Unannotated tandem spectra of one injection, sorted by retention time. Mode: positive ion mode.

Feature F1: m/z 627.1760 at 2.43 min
#Product m/z	Abund (%)
271.050	100
431.102	95
253.039	38
432.109	23
289.059	17
624.031	13
235.029	12
449.116	9
238.015	7
433.105	7
272.049	6
256.025	4
273.051	3
254.045	3
429.787	3
625.031	3
196.002	3
255.035	3

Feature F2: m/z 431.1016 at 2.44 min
#Product m/z	Abund (%)
271.048	100
431.104	58
253.039	28
289.055	19
272.053	10
256.028	9
229.152	7
235.029	6
181.019	6
238.008	6
243.138	6
160.985	6
416.261	5
202.043	5
396.227	5
327.078	5
342.074	4
353.175	4

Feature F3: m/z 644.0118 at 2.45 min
#Product m/z	Abund (%)
644.015	100
641.009	10
493.275	9
495.892	9
529.085	9
302.685	9
458.178	9
370.043	9
501.166	8
267.174	8
504.046	8
205.985	8
309.103	8
332.663	8
460.669	8
494.072	8
315.141	7
491.806	7

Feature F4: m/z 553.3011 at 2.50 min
#Product m/z	Abund (%)
553.302	100
100.074	16
266.083	12
260.089	10
301.062	8
241.089	8
551.794	8
414.721	8
448.499	7
503.678	7
366.139	7
121.991	7
365.148	7
466.048	7
136.062	7
226.087	7
171.150	6
174.052	6

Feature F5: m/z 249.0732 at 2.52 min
#Product m/z	Abund (%)
249.072	100
229.203	6
201.011	4
209.074	4
211.105	4
225.087	4
226.013	3
75.093	3
93.908	3
181.012	3
242.141	2
167.067	2
238.055	2
100.074	2
120.085	2
134.948	2
156.083	2
146.032	2

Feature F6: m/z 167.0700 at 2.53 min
#Product m/z	Abund (%)
167.069	100
84.959	36
125.987	15
123.045	12
143.998	8
134.034	7
74.904	7
102.970	6
120.984	6
125.090	5
165.070	5
105.033	5
107.047	4
120.080	4
85.963	4
137.089	4
162.009	4
153.050	3

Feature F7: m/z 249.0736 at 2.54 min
#Product m/z	Abund (%)
249.074	100
229.202	16
155.122	15
225.092	14
86.094	11
156.083	11
232.098	11
197.100	11
157.080	10
75.090	10
112.113	9
159.122	8
210.098	8
143.089	8
167.071	8
179.083	7
197.014	7
211.096	7

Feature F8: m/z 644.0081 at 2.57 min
#Product m/z	Abund (%)
644.011	100
519.503	14
292.917	12
168.073	11
344.048	11
642.390	11
368.136	10
388.944	9
247.111	9
502.695	9
414.009	9
376.411	8
395.122	8
427.073	8
524.418	8
577.350	8
392.119	8
449.151	8

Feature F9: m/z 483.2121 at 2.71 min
#Product m/z	Abund (%)
483.211	100
481.256	12
455.232	11
480.185	11
234.110	10
149.068	10
177.052	10
341.067	10
476.113	10
411.781	10
335.097	9
165.059	9
385.120	9
120.077	8
260.933	8
284.205	8
480.271	8
134.059	8

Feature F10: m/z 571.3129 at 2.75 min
#Product m/z	Abund (%)
571.312	100
569.315	81
206.117	59
171.155	14
425.231	13
294.225	13
553.226	12
445.056	11
205.134	11
372.206	10
509.283	10
233.148	10
405.239	10
360.227	9
442.257	9
517.197	9
178.078	9
201.056	9

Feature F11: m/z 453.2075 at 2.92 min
#Product m/z	Abund (%)
453.203	100
256.057	35
201.061	24
86.095	19
185.053	17
202.054	15
137.062	11
257.141	11
327.297	11
143.119	10
413.115	10
280.080	10
293.127	10
297.145	10
120.989	9
228.094	9
115.056	9
147.045	9

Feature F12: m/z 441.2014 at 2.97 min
#Product m/z	Abund (%)
441.203	100
439.184	79
137.060	38
288.123	16
424.191	13
231.178	11
185.174	10
201.056	10
245.071	10
301.123	10
161.061	10
423.167	10
374.158	9
202.062	9
291.068	9
404.677	9
86.098	8
293.080	8

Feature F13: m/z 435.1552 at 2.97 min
#Product m/z	Abund (%)
435.158	100
180.103	16
303.170	14
185.132	13
86.099	10
323.151	10
324.671	9
307.678	9
152.047	9
326.190	8
351.076	8
292.206	8
390.701	8
269.807	8
270.118	8
147.044	7
200.141	7
219.039	7

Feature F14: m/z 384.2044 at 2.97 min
#Product m/z	Abund (%)
260.129	100
237.162	75
384.204	52
220.133	51
261.126	36
107.049	35
171.090	25
221.129	19
336.009	18
149.057	15
200.108	14
283.081	14
86.095	14
322.690	14
82.052	12
84.084	12
263.119	12
157.072	11

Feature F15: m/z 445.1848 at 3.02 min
#Product m/z	Abund (%)
445.181	100
428.132	13
303.181	12
443.361	11
381.235	11
300.145	9
310.055	8
129.100	7
309.349	7
300.895	7
428.745	7
300.675	7
249.115	7
434.834	7
364.112	7
264.117	6
137.051	6
148.101	6

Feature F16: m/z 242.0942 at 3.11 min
#Product m/z	Abund (%)
242.094	100
137.058	36
197.010	11
229.084	8
179.004	8
160.990	7
198.017	6
122.037	5
238.015	4
215.022	4
189.074	4
174.041	3
222.086	3
200.066	3
187.041	3
208.040	3
193.103	2
221.102	2

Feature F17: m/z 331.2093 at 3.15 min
#Product m/z	Abund (%)
331.209	100
329.196	10
149.059	9
150.062	6
208.100	4
86.094	4
187.061	4
162.100	4
206.934	4
197.134	4
237.936	4
296.095	4
137.083	3
327.148	3
275.101	3
314.114	3
215.153	3
307.022	3

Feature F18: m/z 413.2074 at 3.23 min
#Product m/z	Abund (%)
325.104	100
413.211	69
307.096	39
293.083	29
267.170	23
265.089	18
326.106	17
285.178	16
297.103	14
305.672	13
245.073	11
137.056	11
286.111	10
147.043	9
263.069	8
175.035	8
132.020	8
156.009	8

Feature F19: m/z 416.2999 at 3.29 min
#Product m/z	Abund (%)
416.305	100
414.118	11
308.089	6
197.019	5
221.189	5
294.081	5
146.033	5
148.043	5
303.166	5
226.061	5
403.100	5
180.098	4
208.062	4
221.127	4
277.040	4
285.138	4
399.179	4
94.874	4

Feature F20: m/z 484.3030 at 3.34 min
#Product m/z	Abund (%)
484.302	100
156.076	21
482.234	19
438.294	11
481.230	11
466.295	10
439.482	9
110.073	9
213.085	8
175.043	7
264.006	6
211.111	6
371.843	6
130.040	6
138.067	6
153.053	6
293.156	6
420.270	6

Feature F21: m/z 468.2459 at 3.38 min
#Product m/z	Abund (%)
468.247	100
344.175	58
285.157	49
211.125	23
407.226	21
345.180	20
425.115	20
225.140	18
465.195	18
343.156	17
177.054	16
283.142	15
93.989	15
346.184	15
210.962	14
212.129	13
330.069	13
466.253	13

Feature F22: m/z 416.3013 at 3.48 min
#Product m/z	Abund (%)
416.299	100
294.137	31
295.140	20
121.098	11
414.185	8
399.247	8
135.114	7
95.084	6
235.075	6
334.705	5
181.124	5
237.179	5
254.154	5
197.166	5
380.392	5
130.086	5
413.242	5
270.188	5

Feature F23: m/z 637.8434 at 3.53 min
#Product m/z	Abund (%)
229.154	100
210.120	26
545.300	24
634.907	21
133.087	21
213.158	21
583.310	21
177.112	17
584.283	16
230.157	15
358.207	14
546.288	14
89.063	13
167.140	12
313.131	12
488.057	12
350.005	12
398.246	12

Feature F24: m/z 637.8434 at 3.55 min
#Product m/z	Abund (%)
229.157	100
358.202	21
226.120	18
636.296	17
583.316	17
185.165	15
239.025	15
355.712	14
230.156	13
358.179	13
559.130	13
327.085	13
622.046	12
129.057	12
323.080	12
463.110	12
517.296	12
363.393	11

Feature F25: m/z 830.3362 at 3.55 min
#Product m/z	Abund (%)
180.102	100
303.172	41
830.346	35
128.079	12
304.175	12
569.640	11
285.882	10
359.146	10
344.834	10
592.404	10
784.101	10
397.250	9
345.181	9
658.139	9
679.282	9
291.101	9
503.101	9
181.105	8

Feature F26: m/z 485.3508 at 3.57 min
#Product m/z	Abund (%)
201.062	100
162.110	92
156.077	88
465.987	84
450.333	82
331.218	78
482.273	76
124.079	75
251.191	75
389.250	75
308.070	73
466.285	73
483.736	73
197.062	71
269.165	71
289.146	69
305.113	67
310.225	67

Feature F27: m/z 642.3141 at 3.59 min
#Product m/z	Abund (%)
642.313	100
181.049	14
330.158	9
147.050	8
494.601	7
352.109	7
232.121	7
225.107	7
547.963	7
640.194	7
640.421	7
524.748	6
301.258	6
293.119	6
301.159	6
428.664	6
626.261	6
451.376	6

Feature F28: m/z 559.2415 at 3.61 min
#Product m/z	Abund (%)
180.102	100
303.168	70
181.105	18
124.074	12
304.171	10
305.187	6
510.158	5
508.265	5
303.124	4
447.150	4
548.265	4
120.975	4
272.332	4
433.147	4
551.299	4
214.070	3
256.063	3
323.115	3

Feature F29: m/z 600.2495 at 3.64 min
#Product m/z	Abund (%)
303.169	100
180.102	64
304.171	23
181.101	9
291.168	8
301.149	7
598.235	5
598.268	5
242.107	4
546.756	4
124.071	4
500.072	4
574.629	4
184.057	3
598.209	3
500.146	3
555.124	3
589.178	3

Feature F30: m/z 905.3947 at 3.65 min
#Product m/z	Abund (%)
905.394	100
771.926	5
597.237	5
547.232	3
489.203	3
758.460	3
337.277	2
526.200	2
246.085	2
533.204	2
889.351	2
890.362	2
188.148	2
490.209	2
489.270	2
615.530	2
181.092	2
406.127	2

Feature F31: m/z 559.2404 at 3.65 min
#Product m/z	Abund (%)
180.102	100
303.169	97
304.175	21
181.108	10
124.075	7
256.082	5
303.130	3
559.243	2
120.079	2
156.121	2
310.010	2
171.151	2
156.010	2
165.133	2
128.862	2
305.182	2
201.118	2
431.999	2

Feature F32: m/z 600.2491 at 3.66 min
#Product m/z	Abund (%)
180.102	100
303.170	95
304.170	20
124.075	11
301.150	9
181.107	7
299.139	6
259.105	6
305.182	5
521.754	5
120.079	5
304.121	5
242.106	5
296.177	4
193.090	4
598.227	4
126.982	4
347.173	4

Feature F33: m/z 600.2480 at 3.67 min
#Product m/z	Abund (%)
303.170	100
180.102	61
304.172	15
124.075	8
181.104	8
301.157	6
299.135	3
395.200	3
305.177	2
473.150	2
345.149	2
351.107	2
187.151	2
596.813	2
259.101	2
276.135	2
374.073	2
229.013	2

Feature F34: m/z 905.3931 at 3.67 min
#Product m/z	Abund (%)
905.396	100
613.287	5
567.205	4
887.399	4
597.219	4
825.149	4
382.142	4
839.114	3
533.723	3
447.235	3
512.206	3
518.197	3
675.293	3
901.472	3
219.072	3
360.150	3
475.181	3
512.086	3

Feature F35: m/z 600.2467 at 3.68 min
#Product m/z	Abund (%)
303.169	100
180.101	75
304.173	25
124.072	6
301.151	5
339.166	5
180.075	5
598.231	4
303.096	4
387.241	4
597.208	4
275.102	3
138.091	3
452.261	3
193.089	3
597.378	3
97.895	3
181.103	3

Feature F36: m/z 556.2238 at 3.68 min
#Product m/z	Abund (%)
180.102	100
303.172	78
556.223	19
304.171	14
259.108	13
156.015	10
431.148	5
190.120	5
124.077	5
138.089	4
461.185	4
181.102	4
260.109	4
276.140	4
162.092	4
532.180	3
256.077	3
249.075	3

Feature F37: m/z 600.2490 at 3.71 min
#Product m/z	Abund (%)
303.170	100
180.102	83
304.173	22
124.075	15
598.237	15
259.110	15
473.153	12
181.102	10
260.119	5
166.092	5
120.080	5
187.083	5
275.126	5
134.059	5
481.135	5
199.053	4
439.186	4
147.920	4

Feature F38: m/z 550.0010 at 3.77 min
#Product m/z	Abund (%)
133.085	100
177.111	82
547.364	48
89.060	34
124.081	33
80.054	30
155.102	26
190.125	26
442.797	18
146.091	17
133.066	15
548.306	14
307.113	14
415.330	14
219.118	13
500.525	13
548.359	12
159.102	12

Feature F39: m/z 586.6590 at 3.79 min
#Product m/z	Abund (%)
343.165	100
344.169	9
586.662	7
211.122	5
210.111	4
225.134	4
466.237	4
89.060	3
283.141	3
343.103	3
584.986	2
164.073	2
549.185	2
188.092	2
289.143	2
162.091	2
467.244	2
438.236	2

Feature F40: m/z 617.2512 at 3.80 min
#Product m/z	Abund (%)
617.250	100
540.004	84
475.994	60
247.932	55
393.969	44
439.185	43
245.936	40
201.054	36
413.974	36
269.936	36
274.932	35
558.020	34
287.945	32
246.922	31
267.943	29
331.954	27
349.967	26
243.939	26

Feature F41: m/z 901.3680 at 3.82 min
#Product m/z	Abund (%)
901.368	100
199.038	12
596.217	12
139.109	12
603.591	12
899.329	12
287.046	11
531.073	10
668.574	10
768.160	10
429.112	9
735.270	9
460.077	9
635.202	9
898.416	9
155.105	9
413.209	9
744.065	9

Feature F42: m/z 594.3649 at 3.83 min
#Product m/z	Abund (%)
343.165	100
591.320	45
344.169	25
592.320	21
467.242	8
466.235	6
225.138	4
345.171	3
164.071	2
133.088	2
210.114	2
211.121	2
177.109	2
89.060	2
591.238	2
124.080	2
343.107	2
470.173	2

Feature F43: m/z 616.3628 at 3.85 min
#Product m/z	Abund (%)
177.114	100
540.019	90
245.934	77
212.913	71
133.086	58
89.059	57
267.938	50
243.943	45
269.933	45
186.964	44
558.004	43
204.973	43
137.059	41
177.051	40
351.961	39
248.918	37
268.944	37
275.177	37

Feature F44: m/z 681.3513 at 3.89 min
#Product m/z	Abund (%)
391.190	100
331.166	40
645.321	37
681.350	36
343.168	33
392.191	32
291.168	30
250.112	21
391.151	21
266.100	20
395.158	19
345.179	17
344.158	16
557.278	16
415.188	15
663.345	15
86.097	15
556.272	14

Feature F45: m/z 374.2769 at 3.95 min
#Product m/z	Abund (%)
355.263	100
356.267	26
213.166	8
374.278	8
159.115	6
145.100	6
133.098	5
147.116	5
171.118	5
337.249	4
119.086	4
107.084	4
185.130	4
199.147	4
187.147	4
201.164	4
227.145	4
241.194	3

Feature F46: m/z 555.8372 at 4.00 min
#Product m/z	Abund (%)
301.154	100
302.158	31
89.060	20
177.113	12
133.087	11
124.081	10
273.161	9
102.067	8
168.107	7
155.104	5
265.163	5
241.135	4
87.043	4
353.225	4
212.133	4
166.088	4
214.147	4
298.169	3

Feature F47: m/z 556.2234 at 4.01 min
#Product m/z	Abund (%)
301.156	100
133.089	15
155.101	13
177.113	10
302.157	9
89.057	9
80.054	8
199.123	7
273.155	7
242.141	6
517.210	5
102.067	5
301.117	4
275.173	4
467.660	4
188.105	4
146.087	4
259.136	4

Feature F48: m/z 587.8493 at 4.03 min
#Product m/z	Abund (%)
343.164	100
89.060	28
133.087	27
177.113	19
464.213	12
346.196	8
463.199	7
467.246	7
188.107	6
102.067	6
344.169	6
243.157	6
155.103	6
175.096	5
239.156	5
466.230	4
124.077	4
80.056	4

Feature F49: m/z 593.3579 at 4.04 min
#Product m/z	Abund (%)
343.165	100
591.319	53
344.167	24
133.086	13
177.113	8
89.058	8
466.223	6
102.067	6
467.240	6
155.102	5
211.122	5
468.248	5
225.141	5
146.096	4
343.115	4
590.294	4
511.198	3
465.221	3

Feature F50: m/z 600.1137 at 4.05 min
#Product m/z	Abund (%)
133.087	100
177.113	96
89.060	67
199.123	52
155.096	34
124.081	32
102.067	30
146.094	24
299.136	19
221.140	18
131.077	17
188.106	16
168.109	16
254.144	15
212.134	13
303.134	13
581.276	12
80.057	12

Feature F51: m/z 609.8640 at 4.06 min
#Product m/z	Abund (%)
89.060	100
133.085	99
177.114	80
146.092	43
102.069	42
199.124	41
180.101	37
124.080	34
221.141	32
303.166	24
155.096	20
142.089	19
484.265	18
343.170	17
358.155	16
607.276	15
177.062	15
87.042	14

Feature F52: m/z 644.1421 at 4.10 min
#Product m/z	Abund (%)
89.060	100
133.085	88
177.113	72
221.140	38
102.068	32
146.096	26
80.054	25
243.154	23
124.083	18
87.045	14
199.128	14
144.075	11
210.113	10
145.027	10
265.173	9
168.106	9
642.618	9
341.154	9

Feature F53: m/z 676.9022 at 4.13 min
#Product m/z	Abund (%)
89.059	100
133.087	84
177.112	68
124.082	52
221.136	38
102.067	30
80.055	27
146.096	25
243.155	20
210.108	16
188.104	15
155.100	15
265.167	14
199.129	11
117.090	11
207.048	11
235.824	11
164.099	10

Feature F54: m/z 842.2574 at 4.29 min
#Product m/z	Abund (%)
133.084	100
89.059	46
177.110	37
221.135	28
87.042	21
80.053	19
265.162	19
155.097	17
353.223	16
212.133	16
102.067	16
124.078	16
243.146	14
329.871	12
113.057	11
131.069	10
175.096	10
117.090	9

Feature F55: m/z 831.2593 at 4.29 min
#Product m/z	Abund (%)
133.085	100
89.060	81
177.112	39
199.124	36
221.136	28
243.152	26
124.081	20
146.088	16
309.197	16
166.090	15
102.070	15
265.160	15
117.090	13
301.178	13
196.075	12
168.108	11
713.799	11
80.054	11

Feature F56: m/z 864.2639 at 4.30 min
#Product m/z	Abund (%)
177.110	100
133.085	90
89.058	67
221.135	42
87.042	36
80.055	29
117.089	28
124.080	27
155.099	26
146.092	24
131.069	24
102.066	19
166.092	17
287.180	16
199.121	15
861.477	15
161.111	14
230.144	13

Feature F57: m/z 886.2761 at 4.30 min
#Product m/z	Abund (%)
89.059	100
133.084	98
177.110	89
124.080	39
221.136	34
265.164	28
87.042	28
309.190	26
117.090	23
287.179	23
168.106	21
155.096	19
199.126	18
243.151	18
90.060	14
617.363	13
283.171	12
219.116	12

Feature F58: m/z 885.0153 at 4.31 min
#Product m/z	Abund (%)
89.058	100
177.112	73
133.084	70
221.135	46
309.186	29
117.090	28
124.081	27
265.168	24
243.152	24
87.042	21
199.122	20
885.002	20
131.067	19
168.104	19
244.158	16
102.066	15
178.113	15
144.078	14

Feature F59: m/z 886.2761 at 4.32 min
#Product m/z	Abund (%)
177.110	100
89.058	93
133.084	73
221.135	45
87.045	30
168.107	29
265.162	29
124.078	20
199.123	20
117.090	15
102.066	14
155.092	14
243.147	14
80.055	13
884.024	13
161.119	12
309.185	12
684.397	12

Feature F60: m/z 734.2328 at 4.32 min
#Product m/z	Abund (%)
133.084	100
89.058	79
177.110	65
221.135	39
124.079	25
146.091	25
199.121	21
168.105	20
102.066	19
166.088	19
87.042	16
117.090	15
155.098	15
265.161	14
144.074	14
188.101	13
80.054	13
190.118	12

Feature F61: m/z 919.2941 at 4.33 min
#Product m/z	Abund (%)
133.083	100
89.057	59
177.110	55
243.148	37
265.161	37
221.134	26
80.054	25
87.044	22
124.078	18
917.785	17
131.065	16
199.124	15
283.176	13
353.205	13
168.102	12
234.148	12
538.316	12
155.096	11

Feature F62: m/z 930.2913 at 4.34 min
#Product m/z	Abund (%)
133.085	100
89.060	77
177.108	62
930.282	45
87.042	41
265.164	33
221.136	31
928.281	26
175.096	23
243.148	23
199.119	21
80.053	15
117.088	15
689.532	14
113.057	13
277.806	13
276.155	12
428.260	12

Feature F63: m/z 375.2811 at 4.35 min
#Product m/z	Abund (%)
357.271	100
355.262	25
358.287	24
261.181	17
301.215	15
197.130	14
195.131	13
149.052	13
159.114	12
373.259	12
359.253	12
214.167	11
147.114	11
312.692	11
209.145	10
243.146	10
108.085	10
329.115	10

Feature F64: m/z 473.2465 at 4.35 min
#Product m/z	Abund (%)
357.271	100
358.278	32
89.058	24
133.084	17
375.281	11
215.172	7
289.210	7
149.128	7
102.064	6
419.178	5
139.053	5
119.085	5
137.060	5
195.133	5
124.072	4
177.108	4
155.097	4
166.086	4

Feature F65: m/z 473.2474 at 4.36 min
#Product m/z	Abund (%)
357.272	100
358.276	41
375.282	15
89.057	10
80.053	8
147.114	8
149.130	8
133.099	7
175.146	6
275.199	6
133.083	5
207.134	5
195.136	5
124.079	5
376.279	5
257.222	4
290.213	4
357.215	4

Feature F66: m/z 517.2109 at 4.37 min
#Product m/z	Abund (%)
142.935	100
133.085	53
517.206	33
89.058	32
177.107	20
221.135	18
188.101	16
102.065	14
162.114	14
146.092	13
357.273	13
218.095	11
166.086	9
207.780	8
515.278	8
469.236	8
124.080	7
134.086	7

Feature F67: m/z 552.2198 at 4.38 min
#Product m/z	Abund (%)
529.206	100
89.058	94
133.084	88
413.229	55
102.066	55
177.109	53
80.053	51
124.078	45
146.091	44
511.194	41
493.184	34
530.210	31
395.221	27
431.238	26
155.097	24
87.042	23
168.103	23
199.122	22

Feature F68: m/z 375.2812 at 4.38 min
#Product m/z	Abund (%)
357.275	100
161.129	22
355.256	21
149.131	17
181.122	13
189.158	13
357.225	13
147.109	12
135.110	11
358.274	10
257.219	10
201.156	9
144.093	9
239.145	9
170.091	8
289.215	8
229.190	8
323.057	7

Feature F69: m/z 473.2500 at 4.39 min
#Product m/z	Abund (%)
357.272	100
358.276	30
161.130	11
375.284	7
215.178	6
149.132	6
163.145	6
175.147	5
133.081	5
195.134	5
359.280	5
147.115	4
276.197	4
247.163	4
275.191	4
177.123	3
191.144	3
135.113	3

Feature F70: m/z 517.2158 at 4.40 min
#Product m/z	Abund (%)
142.936	100
133.083	84
89.058	59
517.215	53
177.109	49
124.078	34
80.053	30
102.067	26
144.075	24
146.092	24
162.111	16
87.043	16
514.377	15
155.097	14
219.107	13
221.136	13
188.099	12
513.276	12

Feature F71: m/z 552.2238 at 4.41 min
#Product m/z	Abund (%)
529.207	100
530.213	28
413.231	28
511.196	24
133.085	18
493.187	17
124.079	16
431.243	15
177.111	14
89.058	13
102.066	12
531.212	11
414.236	11
395.221	10
512.206	8
146.091	7
221.136	6
494.188	6

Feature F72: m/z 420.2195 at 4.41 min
#Product m/z	Abund (%)
295.140	100
130.064	40
296.142	37
291.163	33
166.085	24
397.836	12
222.107	12
281.117	10
221.100	10
171.114	10
280.110	10
304.180	9
158.026	8
349.097	8
146.997	8
215.162	8
180.097	8
247.931	8

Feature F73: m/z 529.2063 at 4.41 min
#Product m/z	Abund (%)
133.084	100
89.058	68
102.066	68
124.080	65
146.095	41
177.106	28
87.041	26
166.087	23
221.134	22
219.108	20
357.272	19
144.079	17
527.283	16
80.053	14
168.106	14
207.049	14
175.086	13
232.128	13

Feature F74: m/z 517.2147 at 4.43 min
#Product m/z	Abund (%)
142.936	100
517.221	45
177.110	24
89.058	21
160.947	18
124.079	17
133.088	16
144.928	15
146.095	15
80.050	14
198.078	11
417.887	10
357.276	10
165.062	10
262.125	10
355.196	10
483.251	10
514.371	10

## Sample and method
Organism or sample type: Homo sapiens
Instrument: impact
Material: feces
Extract: ethanol-water (9:1)
Method: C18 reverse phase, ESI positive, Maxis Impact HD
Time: day 6
Clinical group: healthy
Project: Malawi Legume Study
Tags: Stool, metabolomics
